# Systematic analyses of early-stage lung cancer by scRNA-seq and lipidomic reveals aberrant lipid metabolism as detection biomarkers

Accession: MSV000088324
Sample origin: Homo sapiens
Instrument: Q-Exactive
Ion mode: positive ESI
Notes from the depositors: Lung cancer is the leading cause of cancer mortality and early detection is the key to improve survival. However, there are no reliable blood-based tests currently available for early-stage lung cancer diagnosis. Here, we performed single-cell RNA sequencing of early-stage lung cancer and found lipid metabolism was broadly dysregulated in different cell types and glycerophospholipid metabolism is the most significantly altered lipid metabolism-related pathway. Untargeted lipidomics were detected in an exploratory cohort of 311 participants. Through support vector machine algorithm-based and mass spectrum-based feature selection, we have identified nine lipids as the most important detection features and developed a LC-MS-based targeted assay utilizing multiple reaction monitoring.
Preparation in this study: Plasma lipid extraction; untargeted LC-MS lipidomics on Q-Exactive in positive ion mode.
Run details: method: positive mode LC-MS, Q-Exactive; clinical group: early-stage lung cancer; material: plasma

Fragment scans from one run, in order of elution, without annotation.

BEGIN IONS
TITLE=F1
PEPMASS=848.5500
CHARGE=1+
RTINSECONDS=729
184.0738 100
86.0972 29
146.9822 15
629.5129 15
848.5521 13
125.0003 11
789.4854 5
60.0818 4
630.5163 4
185.0775 2
95.0861 2
71.0739 2
END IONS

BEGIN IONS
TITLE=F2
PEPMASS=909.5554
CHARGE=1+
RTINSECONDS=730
184.0738 100
283.0195 35
86.0972 18
909.5466 16
125.0002 9
649.5168 5
95.0864 4
185.0773 4
203.0536 3
67.0550 3
81.0706 2
91.0549 2
105.0706 2
71.0862 2
852.5847 2
816.6039 2
END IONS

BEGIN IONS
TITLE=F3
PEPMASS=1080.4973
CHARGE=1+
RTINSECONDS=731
184.0738 100
1080.5004 26
86.0972 22
125.0003 16
185.0774 4
98.9849 4
END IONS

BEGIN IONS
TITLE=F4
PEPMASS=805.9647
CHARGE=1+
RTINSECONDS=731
184.0738 100
86.0972 18
125.0003 11
60.0817 3
END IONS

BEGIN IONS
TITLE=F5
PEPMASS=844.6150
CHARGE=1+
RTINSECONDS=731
184.0739 100
264.2689 76
86.0972 24
844.6245 16
125.0001 10
252.2690 8
265.2730 8
282.2795 7
185.0779 6
81.0706 5
95.0863 5
85.0292 5
91.9341 5
502.4978 4
67.0551 4
60.0817 4
69.0707 4
109.1020 3
END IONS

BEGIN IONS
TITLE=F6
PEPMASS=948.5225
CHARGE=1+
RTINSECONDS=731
184.0739 100
86.0973 21
125.0003 11
948.5203 5
185.0778 5
912.5510 3
91.9301 2
END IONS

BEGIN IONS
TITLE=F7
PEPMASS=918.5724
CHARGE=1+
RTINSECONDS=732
184.0739 100
86.0972 19
918.5779 16
125.0003 12
185.0774 3
END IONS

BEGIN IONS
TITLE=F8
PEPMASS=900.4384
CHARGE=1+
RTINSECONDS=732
184.0738 100
86.0973 19
125.0004 12
900.4439 9
185.0773 6
END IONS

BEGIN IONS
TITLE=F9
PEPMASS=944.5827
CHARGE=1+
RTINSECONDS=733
184.0739 100
86.0972 21
125.0004 11
185.0771 5
908.6113 4
91.9289 2
END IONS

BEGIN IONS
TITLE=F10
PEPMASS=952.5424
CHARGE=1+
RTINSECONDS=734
184.0738 100
86.0972 18
125.0002 13
952.5334 8
185.0774 6
71.0737 2
END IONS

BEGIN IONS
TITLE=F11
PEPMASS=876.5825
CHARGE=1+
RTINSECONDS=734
184.0738 100
86.0972 17
125.0002 10
876.5895 4
185.0771 4
784.5857 2
735.5114 2
END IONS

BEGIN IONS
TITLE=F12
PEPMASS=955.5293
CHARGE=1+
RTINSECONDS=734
184.0739 100
86.0972 20
125.0004 13
185.0772 8
955.5339 5
98.9848 2
104.1070 2
END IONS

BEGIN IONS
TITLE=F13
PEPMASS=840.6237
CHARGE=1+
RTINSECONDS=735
184.0738 100
86.0972 18
782.5715 11
125.0003 9
198.0895 6
783.5756 4
185.0773 3
60.0817 3
END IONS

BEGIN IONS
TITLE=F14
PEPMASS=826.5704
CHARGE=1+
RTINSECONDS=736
184.0738 100
86.0972 17
826.5739 10
125.0003 9
60.0817 3
185.0775 3
END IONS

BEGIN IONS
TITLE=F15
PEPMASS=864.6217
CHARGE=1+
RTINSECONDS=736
184.0738 100
86.0972 17
806.5709 17
125.0003 9
807.5746 5
604.5395 3
60.0817 3
603.5366 3
185.0771 3
END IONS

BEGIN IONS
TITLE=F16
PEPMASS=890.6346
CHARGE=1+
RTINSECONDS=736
184.0737 100
86.0972 19
832.5867 11
125.0002 10
833.5907 4
185.0774 4
END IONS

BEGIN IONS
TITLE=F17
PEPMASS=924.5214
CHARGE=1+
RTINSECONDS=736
184.0737 100
86.0972 20
924.5259 12
125.0003 12
185.0773 6
END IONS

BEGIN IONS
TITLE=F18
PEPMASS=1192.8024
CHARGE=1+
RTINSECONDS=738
259.1696 100
203.1071 19
260.1729 10
188.0836 5
END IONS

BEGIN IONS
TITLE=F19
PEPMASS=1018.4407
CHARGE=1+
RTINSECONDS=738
184.0738 100
86.0972 21
125.0003 14
185.0774 7
71.0739 2
END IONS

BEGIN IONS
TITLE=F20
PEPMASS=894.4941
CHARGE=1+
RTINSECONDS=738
184.0738 100
86.0972 19
125.0002 11
894.4949 11
185.0775 7
71.0737 2
END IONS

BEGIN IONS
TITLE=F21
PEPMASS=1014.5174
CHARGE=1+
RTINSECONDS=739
184.0738 100
86.0972 22
125.0003 14
1014.5206 14
185.0774 4
71.0740 3
98.9848 2
91.9302 2
END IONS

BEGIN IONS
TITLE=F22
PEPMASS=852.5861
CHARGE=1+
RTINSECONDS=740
184.0738 100
86.0972 15
125.0003 10
852.5901 7
60.0817 3
185.0773 3
784.5861 3
816.6120 2
END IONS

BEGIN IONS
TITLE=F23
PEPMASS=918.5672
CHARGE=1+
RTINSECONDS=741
184.0739 100
86.0972 19
125.0004 11
918.5794 10
185.0779 3
104.1078 3
899.6168 3
900.6190 2
91.9317 2
END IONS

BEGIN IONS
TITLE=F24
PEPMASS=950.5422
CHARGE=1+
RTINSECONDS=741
184.0738 100
86.0972 19
125.0004 13
185.0773 7
950.5395 5
914.5649 2
END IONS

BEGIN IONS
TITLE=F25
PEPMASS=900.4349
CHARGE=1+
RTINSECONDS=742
184.0738 100
86.0972 20
125.0003 11
185.0775 6
900.4340 4
104.1076 2
END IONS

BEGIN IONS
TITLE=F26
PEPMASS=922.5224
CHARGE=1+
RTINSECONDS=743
184.0738 100
86.0972 20
125.0003 12
922.5279 12
185.0775 3
END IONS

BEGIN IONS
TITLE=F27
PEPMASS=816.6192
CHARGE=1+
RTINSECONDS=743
184.0737 100
86.0972 16
758.5709 13
125.0002 8
759.5746 4
185.0773 3
60.0817 3
END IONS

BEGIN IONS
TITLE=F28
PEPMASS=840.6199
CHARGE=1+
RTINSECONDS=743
184.0738 100
86.0972 16
782.5709 15
125.0003 8
783.5752 6
60.0817 4
185.0774 3
END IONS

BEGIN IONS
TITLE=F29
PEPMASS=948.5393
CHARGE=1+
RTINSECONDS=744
184.0739 100
86.0973 20
125.0003 11
948.5314 8
185.0775 6
876.5863 4
912.5668 3
END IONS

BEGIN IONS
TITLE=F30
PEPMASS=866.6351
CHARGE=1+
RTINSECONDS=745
184.0738 100
86.0972 16
808.5870 16
125.0003 9
809.5891 6
185.0773 3
60.0817 3
END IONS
